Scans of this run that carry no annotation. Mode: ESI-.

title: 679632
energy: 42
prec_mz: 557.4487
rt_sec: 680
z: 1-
	283.2575   532
	495.4457   1000
	497.4631   842
	498.4653   356
	539.4341   493
	540.4352   499
	541.4501   690
	542.4567   643
	543.4698   265
	557.4449   545

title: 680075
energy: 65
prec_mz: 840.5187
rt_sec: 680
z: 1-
	168.0372   499
	224.0635   306
	241.0042   184
	255.2256   981
	256.2285   275
	279.2250   426
	281.2420   1000
	282.2443   239
	303.2262   536
	305.2406   368

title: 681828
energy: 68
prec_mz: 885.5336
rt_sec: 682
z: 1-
	152.9917   294
	222.9953   84
	241.0065   635
	259.0157   64
	259.2359   44
	283.2580   1000
	284.2610   221
	303.2263   263
	304.2282   52
	305.2405   69

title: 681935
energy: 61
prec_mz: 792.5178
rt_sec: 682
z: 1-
	168.0385   110
	224.0644   55
	255.2262   635
	256.2297   85
	279.2267   1000
	280.2290   191
	281.2414   198

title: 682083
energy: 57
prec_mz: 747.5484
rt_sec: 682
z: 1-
	152.9905   115
	168.0380   1000
	169.0413   82
	196.0364   32
	227.1967   33
	255.2262   109
	281.2090   39
	281.2408   168
	303.2267   40

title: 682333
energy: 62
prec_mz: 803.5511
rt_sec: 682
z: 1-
	152.9914   166
	168.0383   140
	224.0645   156
	255.1842   81
	255.2274   1000
	256.2291   461
	279.2256   863
	280.2296   930
	281.2422   991
	282.2451   272

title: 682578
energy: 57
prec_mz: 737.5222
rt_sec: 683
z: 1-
	152.9879   36
	168.0381   1000
	169.0430   37
	279.2262   56
	687.5316   33

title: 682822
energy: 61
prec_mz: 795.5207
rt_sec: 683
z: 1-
	168.0384   147
	255.2267   708
	256.2303   367
	279.2276   860
	280.2280   457
	281.2418   1000
	282.2433   326
	283.2492   150
	539.2816   192
	795.5179   265

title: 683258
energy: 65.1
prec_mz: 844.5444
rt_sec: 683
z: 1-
	152.9902   261
	168.0369   480
	241.0076   405
	255.2262   408
	269.2403   445
	279.2263   1000
	281.2419   423
	283.2571   786
	303.2276   710
	305.2404   590

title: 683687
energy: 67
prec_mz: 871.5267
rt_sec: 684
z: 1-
	152.9911   533
	241.0062   1000
	255.2253   131
	269.2413   727
	270.2442   150
	281.2391   353
	282.2452   211
	283.2548   256
	303.2249   218
	305.2391   178

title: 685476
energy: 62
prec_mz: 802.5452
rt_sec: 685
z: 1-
	168.0388   111
	224.0654   55
	255.2264   660
	256.2287   99
	279.2253   1000
	280.2285   253
	281.2426   326
	282.2473   50

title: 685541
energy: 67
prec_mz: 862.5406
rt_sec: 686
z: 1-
	152.9904   390
	222.9960   115
	241.0046   695
	242.0100   136
	279.2263   517
	280.2290   542
	281.2413   585
	282.2454   203
	283.2568   1000
	284.2607   608

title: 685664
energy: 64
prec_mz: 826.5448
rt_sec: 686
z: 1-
	168.0377   309
	255.2260   1000
	256.2302   215
	279.2260   771
	280.2283   176
	281.2410   358
	303.2247   263
	304.2275   123
	305.2389   687
	306.2446   160

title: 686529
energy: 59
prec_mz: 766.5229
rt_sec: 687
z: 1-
	140.0046   159
	152.9921   190
	168.0372   399
	253.2098   164
	255.2255   1000
	279.2275   881
	281.2419   344
	283.2555   197
	303.2240   214
	305.2412   408

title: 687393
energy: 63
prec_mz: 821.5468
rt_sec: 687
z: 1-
	152.9911   188
	168.0391   237
	255.2263   260
	279.2251   1000
	280.2293   698
	281.2404   574
	282.2442   252
	283.2573   491
	284.2605   172
	305.2404   213

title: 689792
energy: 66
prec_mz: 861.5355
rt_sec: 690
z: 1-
	152.9911   306
	222.9939   74
	241.0066   618
	242.0105   40
	259.0148   34
	279.2259   593
	280.2294   142
	281.2407   386
	283.2579   1000
	284.2589   155

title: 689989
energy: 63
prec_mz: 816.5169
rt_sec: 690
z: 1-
	168.0382   281
	224.0640   130
	255.2267   963
	256.2293   129
	279.2264   1000
	280.2298   159
	281.2418   397
	283.2564   94
	303.2252   391
	305.2412   572

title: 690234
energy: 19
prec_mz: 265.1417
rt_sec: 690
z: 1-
	109.9649   78
	121.0236   26
	165.0107   34
	177.0853   39
	178.9947   34
	180.9848   38
	202.9955   36
	216.9701   42
	246.9711   43
	265.1422   1000

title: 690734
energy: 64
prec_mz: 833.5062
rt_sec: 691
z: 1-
	152.9908   375
	222.9947   178
	241.0049   465
	253.2114   202
	255.2263   989
	256.2298   283
	279.2265   355
	281.2414   1000
	282.2458   209
	283.2567   218

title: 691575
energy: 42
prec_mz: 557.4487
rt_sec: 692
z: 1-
	283.2556   779
	373.3396   351
	495.4426   538
	496.4506   424
	497.4534   603
	499.4788   353
	539.4345   810
	540.4380   411
	541.4515   1000
	557.4491   574

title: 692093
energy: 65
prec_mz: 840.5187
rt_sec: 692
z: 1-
	168.0382   471
	224.0633   195
	255.2264   1000
	256.2300   197
	279.2242   202
	281.2426   417
	283.2561   277
	303.2259   438
	305.2411   281
	329.2393   145

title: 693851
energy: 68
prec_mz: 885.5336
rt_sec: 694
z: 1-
	152.9910   185
	222.9958   83
	241.0058   493
	242.0085   52
	259.0161   50
	283.2574   1000
	284.2613   217
	303.2263   219
	304.2275   60
	305.2407   162

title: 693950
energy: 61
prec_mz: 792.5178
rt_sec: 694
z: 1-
	168.0371   86
	224.0637   65
	255.2266   562
	256.2280   117
	279.2268   1000
	280.2284   163
	281.2409   289
	282.2439   50

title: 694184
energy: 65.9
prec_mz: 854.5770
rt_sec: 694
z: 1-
	152.9913   341
	168.0374   760
	241.0054   380
	255.2265   768
	281.2406   497
	283.2564   1000
	284.2603   203
	303.2263   577
	304.2292   255
	305.2393   607

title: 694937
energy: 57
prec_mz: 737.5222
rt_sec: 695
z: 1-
	168.0385   1000
	169.0394   32

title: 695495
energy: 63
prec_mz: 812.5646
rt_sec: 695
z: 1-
	152.9904   126
	168.0386   333
	224.0651   199
	255.2260   1000
	259.2330   150
	279.2261   602
	281.2429   127
	283.2567   222
	303.2263   869
	305.2386   199

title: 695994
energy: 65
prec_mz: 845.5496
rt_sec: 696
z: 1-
	168.0377   899
	269.2417   139
	279.2244   291
	281.2407   272
	283.2573   1000
	284.2598   266
	303.2254   197
	304.2286   197
	305.2409   721
	306.2446   174

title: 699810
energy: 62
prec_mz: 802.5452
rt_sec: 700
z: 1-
	168.0376   135
	224.0641   91
	255.2272   693
	256.2309   74
	279.2260   1000
	280.2296   242
	281.2424   607
	282.2449   112

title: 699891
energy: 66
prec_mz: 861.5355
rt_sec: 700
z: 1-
	152.9908   363
	222.9965   145
	241.0055   542
	259.0143   55
	279.2267   470
	280.2305   95
	281.2410   425
	282.2429   84
	283.2574   1000
	284.2600   178

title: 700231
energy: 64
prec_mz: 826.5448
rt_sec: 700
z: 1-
	168.0382   264
	255.2253   850
	256.2285   105
	279.2253   1000
	280.2299   104
	281.2410   399
	283.2564   205
	303.2251   199
	305.2411   900
	306.2449   141

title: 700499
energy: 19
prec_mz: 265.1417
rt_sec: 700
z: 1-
	128.9948   44
	146.9991   35
	154.9879   46
	194.9672   49
	206.9837   51
	214.9849   53
	218.9803   53
	244.9778   38
	246.9601   37
	265.1400   1000

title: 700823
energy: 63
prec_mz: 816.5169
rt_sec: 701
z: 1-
	168.0377   306
	255.2247   701
	256.2304   95
	279.2246   1000
	280.2299   97
	281.2411   364
	283.2551   201
	303.2255   174
	305.2406   714
	306.2429   169

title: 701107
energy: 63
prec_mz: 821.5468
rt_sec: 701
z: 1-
	168.0374   141
	224.0617   89
	279.2251   1000
	280.2276   428
	281.2403   410
	282.2432   99
	283.2564   535
	284.2589   150
	305.2425   74
	307.2572   116

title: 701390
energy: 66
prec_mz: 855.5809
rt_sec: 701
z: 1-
	152.9881   188
	168.0367   1000
	255.2244   370
	281.2400   235
	283.2567   728
	284.2596   318
	303.2249   581
	304.2296   261
	305.2413   922
	306.2412   247

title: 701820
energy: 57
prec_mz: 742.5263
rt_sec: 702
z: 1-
	168.0376   269
	206.0561   37
	224.0626   50
	255.2255   799
	256.2296   98
	279.2252   934
	280.2282   147
	281.2408   1000
	282.2452   164
	283.2551   48

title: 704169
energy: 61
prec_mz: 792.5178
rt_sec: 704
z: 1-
	168.0381   126
	224.0613   43
	255.2265   788
	256.2294   113
	279.2259   822
	280.2293   144
	281.2419   1000
	282.2428   89

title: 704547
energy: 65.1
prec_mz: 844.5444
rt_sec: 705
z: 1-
	168.0379   522
	224.0638   173
	279.2241   141
	281.2397   99
	283.2571   1000
	284.2590   188
	303.2246   366
	305.2402   534
	306.2417   89
	331.2560   72

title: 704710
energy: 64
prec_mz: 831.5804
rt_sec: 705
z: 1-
	168.0347   166
	224.0645   95
	241.0069   98
	255.2260   272
	279.2238   1000
	280.2291   775
	281.2397   495
	282.2436   170
	283.2563   544
	284.2586   307

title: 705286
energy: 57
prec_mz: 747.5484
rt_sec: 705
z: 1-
	152.9883   34
	168.0379   1000
	169.0404   82
	196.0289   31
	255.2265   36
	256.2287   46
	281.2355   43
	283.2574   52
	303.2263   42
	689.5412   33

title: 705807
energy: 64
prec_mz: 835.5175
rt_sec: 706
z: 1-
	152.9911   383
	168.0374   259
	241.0047   500
	255.2254   952
	256.2286   256
	259.0158   139
	281.2413   1000
	282.2448   178
	283.2563   288
	303.2285   259

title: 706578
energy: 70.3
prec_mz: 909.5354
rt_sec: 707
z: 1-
	152.9918   293
	222.9973   111
	241.0048   650
	242.0096   77
	283.2552   1000
	284.2603   191
	303.2245   72
	311.2859   79
	329.2350   106
	331.2561   154

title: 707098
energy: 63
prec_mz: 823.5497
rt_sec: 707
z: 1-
	168.0377   548
	224.0634   152
	255.2266   789
	279.2254   1000
	280.2278   707
	281.2391   457
	282.2406   291
	283.2563   661
	284.2604   374
	303.2254   617

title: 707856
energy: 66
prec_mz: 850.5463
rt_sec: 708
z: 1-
	168.0381   752
	255.2250   516
	259.2361   138
	279.2246   131
	281.2412   158
	283.2571   1000
	303.2242   569
	305.2409   141
	329.2387   107
	331.2558   108

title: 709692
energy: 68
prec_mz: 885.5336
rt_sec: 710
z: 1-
	152.9912   310
	222.9931   127
	241.0050   503
	259.0148   33
	283.2581   1000
	284.2599   174
	303.2263   187
	304.2281   58
	305.2406   366
	315.0418   53

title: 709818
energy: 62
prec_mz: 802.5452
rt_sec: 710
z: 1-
	168.0365   103
	224.0624   67
	255.2260   711
	256.2289   116
	279.2241   388
	280.2305   92
	281.2419   1000
	282.2442   169

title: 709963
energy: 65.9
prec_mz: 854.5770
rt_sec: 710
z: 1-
	152.9915   96
	168.0374   925
	224.0606   128
	255.2259   96
	279.2248   121
	283.2563   1000
	284.2570   207
	303.2256   524
	305.2410   826
	306.2426   142

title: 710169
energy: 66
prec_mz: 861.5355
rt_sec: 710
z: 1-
	152.9904   419
	222.9935   110
	241.0038   820
	259.0150   57
	279.2247   666
	280.2306   131
	281.2411   639
	282.2422   122
	283.2558   1000
	284.2598   243

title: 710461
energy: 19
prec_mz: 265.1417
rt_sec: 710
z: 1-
	132.9880   32
	150.9901   41
	152.9766   28
	204.9748   33
	216.9815   62
	226.9915   68
	244.9778   37
	246.9912   34
	248.9726   60
	265.1410   1000

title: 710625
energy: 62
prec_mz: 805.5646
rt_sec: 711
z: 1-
	152.9903   99
	168.0356   174
	224.0627   119
	253.2054   39
	255.2261   635
	256.2304   373
	279.2249   233
	281.2392   1000
	282.2445   716
	283.2568   152

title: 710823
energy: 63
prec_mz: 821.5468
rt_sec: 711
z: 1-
	168.0375   170
	224.0632   41
	255.2248   42
	279.2261   1000
	280.2298   428
	281.2406   326
	282.2437   61
	283.2570   432
	284.2597   198
	307.2552   41

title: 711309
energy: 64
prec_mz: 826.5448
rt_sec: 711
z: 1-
	168.0376   351
	224.0631   79
	255.2260   299
	256.2304   53
	279.2257   1000
	281.2408   156
	283.2571   333
	303.2260   76
	305.2410   358
	306.2447   70

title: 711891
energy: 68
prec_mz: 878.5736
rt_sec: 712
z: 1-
	168.0367   256
	224.0644   178
	255.2262   217
	256.2258   63
	279.2239   89
	283.2556   1000
	284.2614   265
	303.2295   87
	309.2738   86
	329.2428   170

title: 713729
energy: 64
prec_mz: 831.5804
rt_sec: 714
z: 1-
	152.9900   117
	168.0376   460
	169.0392   118
	255.2245   182
	279.2247   1000
	280.2274   876
	281.2384   718
	282.2431   179
	283.2565   679
	284.2595   476

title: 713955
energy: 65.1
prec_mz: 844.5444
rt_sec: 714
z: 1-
	168.0376   1000
	224.0613   117
	255.2251   114
	279.2229   93
	283.2570   918
	284.2603   175
	303.2225   299
	304.2217   68
	305.2408   761
	306.2436   110

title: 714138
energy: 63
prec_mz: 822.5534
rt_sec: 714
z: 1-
	168.0385   302
	255.2251   67
	279.2249   1000
	280.2300   457
	281.1944   59
	281.2404   688
	282.2454   184
	283.2544   588
	284.2580   190
	307.2564   88

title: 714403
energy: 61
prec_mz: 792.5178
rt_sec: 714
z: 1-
	168.0376   258
	224.0617   64
	255.2256   652
	256.2299   124
	279.2252   362
	280.2295   99
	281.2415   1000
	282.2454   152
	283.2548   37

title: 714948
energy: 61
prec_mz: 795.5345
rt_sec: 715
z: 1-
	168.0387   228
	224.0636   45
	255.2255   547
	256.2292   258
	257.2336   49
	279.2198   46
	281.2404   1000
	282.2440   520
	283.2530   137
	305.2409   104

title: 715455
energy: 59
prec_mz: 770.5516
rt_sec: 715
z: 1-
	168.0383   200
	224.0632   52
	255.2256   284
	256.2278   136
	279.2250   1000
	280.2279   245
	281.2408   178
	283.2557   487
	284.2621   122
	492.2920   31

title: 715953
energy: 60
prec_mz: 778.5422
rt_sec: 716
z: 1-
	168.0358   135
	224.0613   61
	255.2255   1000
	256.2270   167
	279.2249   221
	280.2261   48
	281.2404   542
	282.2453   120

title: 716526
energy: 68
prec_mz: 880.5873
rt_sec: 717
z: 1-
	152.9908   168
	168.0369   305
	255.2263   261
	281.2393   175
	283.2582   1000
	284.2613   274
	303.2225   298
	305.2399   166
	329.2417   135
	331.2518   479

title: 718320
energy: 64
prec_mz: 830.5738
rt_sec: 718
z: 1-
	134.1022   31
	168.0380   186
	224.0647   41
	255.2256   34
	279.2262   1000
	280.2297   216
	281.2399   271
	282.2448   36
	283.2570   587
	284.2581   126

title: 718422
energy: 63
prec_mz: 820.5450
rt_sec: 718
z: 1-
	168.0375   236
	224.0641   31
	279.2260   1000
	280.2289   200
	281.2390   200
	282.2442   36
	283.2566   488
	284.2604   118
	307.2560   30

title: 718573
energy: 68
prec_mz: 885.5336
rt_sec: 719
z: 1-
	152.9910   368
	222.9953   59
	241.0048   567
	259.0118   64
	283.2103   65
	283.2574   1000
	284.2614   181
	303.2232   229
	305.2396   343
	306.2451   84

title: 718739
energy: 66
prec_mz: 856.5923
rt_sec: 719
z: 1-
	168.0378   1000
	169.0387   91
	224.0629   115
	255.2273   77
	279.2231   127
	283.2555   528
	284.2619   87
	305.2414   736
	306.2438   188
	307.2541   194

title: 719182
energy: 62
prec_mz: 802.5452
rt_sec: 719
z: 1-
	168.0385   303
	224.0617   44
	255.2259   562
	256.2305   57
	279.2255   246
	280.2297   71
	281.2415   1000
	282.2454   156

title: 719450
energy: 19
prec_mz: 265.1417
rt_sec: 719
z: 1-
	116.9949   49
	121.0159   69
	138.9192   22
	147.0035   26
	198.9778   38
	206.9787   27
	208.9825   35
	218.9804   29
	221.1859   27
	265.1394   1000

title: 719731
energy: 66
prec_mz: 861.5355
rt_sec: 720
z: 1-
	152.9907   354
	168.0383   146
	222.9944   120
	241.0045   639
	259.0158   75
	279.2248   545
	280.2295   133
	281.2408   640
	283.2565   1000
	284.2575   143

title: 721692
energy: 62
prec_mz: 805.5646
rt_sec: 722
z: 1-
	168.0388   408
	255.2246   583
	256.1919   48
	256.2291   294
	269.2453   43
	279.2228   310
	281.2405   1000
	282.2445   531
	283.2582   198
	303.2223   63

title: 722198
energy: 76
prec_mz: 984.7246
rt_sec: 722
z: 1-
	152.9908   522
	239.2320   341
	259.2343   118
	265.2484   116
	279.2255   665
	303.2239   1000
	304.2281   215
	305.2399   98
	329.2391   227
	375.2174   124

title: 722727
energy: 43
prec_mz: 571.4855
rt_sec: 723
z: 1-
	125.0907   711
	148.9774   674
	175.0434   554
	208.9970   765
	232.9279   565
	291.0040   590
	295.2190   801
	364.9494   583
	511.4491   620
	557.4435   1000

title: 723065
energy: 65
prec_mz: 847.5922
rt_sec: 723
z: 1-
	168.0379   1000
	169.0394   76
	279.2248   41
	281.2395   37
	283.2564   142
	284.2603   83
	305.2403   229
	306.2416   83
	307.2547   66

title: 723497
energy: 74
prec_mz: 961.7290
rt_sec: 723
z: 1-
	152.9913   153
	239.2306   162
	255.2269   82
	259.2316   63
	279.2254   1000
	280.2296   265
	281.2400   313
	303.2261   349
	304.2272   202
	305.2400   101

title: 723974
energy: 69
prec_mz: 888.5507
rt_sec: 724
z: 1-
	102.9520   188
	152.9896   271
	168.0332   192
	241.0053   720
	279.2259   214
	283.2552   1000
	284.2605   328
	305.2395   343
	306.2393   313
	307.2533   371

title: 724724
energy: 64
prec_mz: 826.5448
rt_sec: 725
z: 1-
	168.0375   1000
	224.0632   71
	255.2260   173
	279.2253   959
	281.2404   130
	283.2562   401
	303.2264   51
	305.2404   158
	306.2446   41
	307.2557   49

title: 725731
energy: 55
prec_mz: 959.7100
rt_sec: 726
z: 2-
	259.2353   95
	279.2250   321
	303.2251   1000
	304.2281   169
	305.2375   53
	375.2212   75
	674.4978   38

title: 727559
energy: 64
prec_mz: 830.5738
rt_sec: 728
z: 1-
	168.0079   49
	168.0379   779
	224.0624   65
	255.2232   62
	279.2251   1000
	280.2276   197
	281.2414   514
	282.2414   64
	283.2569   694
	284.2596   103

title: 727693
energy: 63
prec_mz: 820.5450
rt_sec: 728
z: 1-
	152.9909   75
	168.0378   739
	224.0639   49
	279.2258   1000
	280.2304   291
	281.2408   327
	282.2440   73
	283.2564   561
	284.2598   95
	307.2567   64

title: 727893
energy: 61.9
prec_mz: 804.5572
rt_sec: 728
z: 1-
	168.0370   668
	169.0377   101
	224.0615   78
	255.2256   676
	256.2283   111
	279.2261   161
	280.2245   56
	281.2411   1000
	282.2447   208
	283.2555   77

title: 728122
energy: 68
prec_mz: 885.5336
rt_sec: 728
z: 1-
	152.9899   482
	222.9939   94
	241.0053   661
	242.0115   69
	259.2358   79
	279.2249   127
	283.2562   1000
	284.2577   267
	303.2242   413
	305.2401   439

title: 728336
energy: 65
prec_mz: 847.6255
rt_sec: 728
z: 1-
	168.0376   1000
	169.0417   67
	283.2545   75
	305.2403   85
	306.2451   46
	307.2552   62

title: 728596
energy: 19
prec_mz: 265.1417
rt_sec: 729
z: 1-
	116.9875   53
	178.9898   50
	189.9651   34
	198.9644   37
	198.9917   56
	216.9760   58
	229.9508   38
	238.9880   47
	244.9770   51
	265.1410   1000

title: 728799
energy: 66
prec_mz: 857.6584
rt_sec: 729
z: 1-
	168.0378   1000
	169.0415   85
	241.0067   50
	255.2276   45
	279.2258   103
	281.2399   54
	283.2554   142
	305.2409   82
	306.2456   49
	307.2529   61

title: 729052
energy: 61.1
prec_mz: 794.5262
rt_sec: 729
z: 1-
	168.0378   762
	169.0391   83
	224.0637   38
	255.2254   497
	256.2276   64
	279.2250   135
	281.2413   1000
	282.2427   162
	283.2579   169

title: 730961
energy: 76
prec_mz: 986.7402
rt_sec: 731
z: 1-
	152.9912   325
	239.2320   153
	259.2361   160
	265.2479   126
	267.2633   92
	279.2262   569
	303.2245   1000
	304.2289   313
	305.2395   216
	331.2557   362

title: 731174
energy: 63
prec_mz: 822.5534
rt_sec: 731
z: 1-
	168.0372   788
	169.0384   83
	255.2262   97
	279.2259   478
	280.2301   215
	281.2412   1000
	282.2440   191
	283.2562   418
	284.2583   172
	309.2714   96

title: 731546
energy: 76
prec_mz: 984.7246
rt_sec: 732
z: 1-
	152.9914   207
	239.2318   228
	259.2350   133
	279.2233   347
	281.2407   84
	303.2245   1000
	304.2279   158
	329.2414   82
	331.2558   96
	375.2218   137

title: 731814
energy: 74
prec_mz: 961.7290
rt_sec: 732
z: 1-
	152.9917   174
	239.2305   133
	279.1716   47
	279.2258   1000
	280.2291   174
	281.2403   304
	282.2458   65
	303.2267   189
	304.2246   92
	305.2377   68

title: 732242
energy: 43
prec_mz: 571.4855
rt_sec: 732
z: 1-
	155.9993   891
	167.1056   620
	171.0949   1000
	234.9793   596
	277.2070   636
	293.2060   691
	295.2019   653
	317.3124   727
	330.9708   740
	402.9478   591

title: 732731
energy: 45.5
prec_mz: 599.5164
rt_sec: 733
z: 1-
	193.9809   675
	214.9806   893
	216.9824   739
	241.2058   687
	352.9598   1000
	376.9737   709
	389.9835   947
	416.9907   710
	430.9710   691
	436.8927   733

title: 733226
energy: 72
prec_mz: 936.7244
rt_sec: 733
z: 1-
	152.9874   67
	239.2298   107
	253.2126   53
	255.2251   140
	256.2249   34
	279.2256   1000
	280.2269   211
	281.2405   668
	282.2442   99
	375.2221   60

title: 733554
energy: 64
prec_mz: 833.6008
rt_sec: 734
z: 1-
	168.0380   1000
	169.0405   99
	241.0048   41
	255.2265   95
	256.2302   35
	279.2254   118
	281.2412   203
	282.2440   85
	283.2556   106
	284.2561   47

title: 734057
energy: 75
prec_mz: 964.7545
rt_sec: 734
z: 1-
	152.9907   135
	239.2311   56
	255.2224   82
	267.2572   62
	279.2250   1000
	280.2276   247
	281.2410   722
	282.2462   130
	283.2509   66
	403.2516   39

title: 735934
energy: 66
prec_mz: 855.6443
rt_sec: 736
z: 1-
	168.0379   1000
	169.0412   55

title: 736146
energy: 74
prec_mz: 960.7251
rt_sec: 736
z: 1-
	134.9811   71
	152.9879   105
	239.2319   250
	279.2253   1000
	280.2263   125
	281.2409   187
	303.2249   670
	304.2317   88
	305.2359   152
	375.2182   79

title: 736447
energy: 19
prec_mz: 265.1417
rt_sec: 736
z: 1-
	112.9827   49
	121.0227   65
	135.0009   71
	141.0119   38
	150.0227   65
	176.9741   42
	178.9834   132
	240.9994   47
	246.9765   58
	265.1389   1000

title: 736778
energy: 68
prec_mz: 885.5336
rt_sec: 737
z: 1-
	152.9908   354
	168.0383   135
	222.9951   80
	241.0034   540
	279.2246   232
	283.2553   1000
	284.2601   208
	285.2654   76
	303.2263   301
	305.2396   292

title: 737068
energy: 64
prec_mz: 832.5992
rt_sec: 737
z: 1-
	168.0375   1000
	169.0392   65
	255.2254   43
	279.2261   55
	280.2304   37
	281.2401   237
	282.2434   76
	283.2552   126

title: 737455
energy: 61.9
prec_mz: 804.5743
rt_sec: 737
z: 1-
	168.0377   1000
	169.0382   69
	255.1785   31
	255.2260   344
	256.2302   69
	279.2224   89
	280.2305   44
	281.2403   548
	282.2436   102
	283.2523   107

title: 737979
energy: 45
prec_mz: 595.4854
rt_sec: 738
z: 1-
	152.9912   382
	279.2238   1000
	280.2318   279
	297.2339   945
	313.2311   453
	315.2439   833
	373.3387   233
	559.4604   295
	577.4701   294
	595.4835   472

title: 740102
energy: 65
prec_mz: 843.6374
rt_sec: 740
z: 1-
	168.0381   1000
	169.0409   32

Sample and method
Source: Homo sapiens
MS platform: Agilent 6550 QTOF
Preparation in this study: Chloroform-methanol (2:1) extraction split into aqueous and organic fractions, reconstituted in methanol-water with reserpine internal standard; HILIC and RPLC on Agilent 6550 Q-TOF, positive and negative ionization.
Material: follicular fluid
Method: RPLC negative mode
Sample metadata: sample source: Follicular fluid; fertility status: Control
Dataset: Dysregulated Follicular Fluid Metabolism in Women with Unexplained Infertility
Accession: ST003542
